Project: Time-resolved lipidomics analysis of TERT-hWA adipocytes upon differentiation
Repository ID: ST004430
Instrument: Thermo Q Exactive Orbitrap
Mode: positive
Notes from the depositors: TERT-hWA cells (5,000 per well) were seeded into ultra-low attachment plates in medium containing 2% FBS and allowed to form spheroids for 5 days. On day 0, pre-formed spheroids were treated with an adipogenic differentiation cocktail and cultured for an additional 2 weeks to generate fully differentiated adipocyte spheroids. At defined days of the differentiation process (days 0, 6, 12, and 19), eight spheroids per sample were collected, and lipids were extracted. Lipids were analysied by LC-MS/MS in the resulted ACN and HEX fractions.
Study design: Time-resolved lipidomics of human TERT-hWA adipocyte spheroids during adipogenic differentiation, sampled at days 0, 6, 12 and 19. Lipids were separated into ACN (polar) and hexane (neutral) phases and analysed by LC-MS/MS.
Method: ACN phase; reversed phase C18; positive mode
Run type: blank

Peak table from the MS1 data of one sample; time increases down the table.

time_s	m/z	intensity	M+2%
54	274.202	1.2e5	-
54	286.959	1.1e5	-
54	284.961	1.1e5	-
54	337.199	1.0e5	-
54	306.191	7.6e4	-
54	297.169	7.4e4	-
54	327.179	6.5e4	-
54	313.163	5.6e4	-
57	330.192	1.2e5	-
57	335.221	1.1e5	-
57	290.196	9.6e4	-
57	304.212	9.2e4	-
57	287.164	7.4e4	-
60	322.259	1.3e5	-
60	286.238	1.3e5	-
60	332.243	1.3e5	-
60	326.233	1.2e5	-
60	342.264	1.2e5	-
60	330.228	1.2e5	-
60	281.175	1.0e5	-
60	302.197	9.9e4	-
60	361.235	9.6e4	-
60	337.236	9.3e4	-
60	360.275	9.2e4	-
60	346.259	8.8e4	-
60	374.291	8.0e4	-
60	316.212	7.9e4	-
60	280.249	7.9e4	-
60	297.206	7.5e4	-
60	338.232	7.3e4	-
60	311.221	7.2e4	-
60	334.260	7.0e4	-
60	274.238	7.0e4	-
60	318.264	6.7e4	-
60	307.188	6.7e4	-
60	325.164	6.3e4	-
60	350.218	6.3e4	-
60	321.205	6.2e4	-
60	310.238	6.1e4	-
60	305.172	5.7e4	-
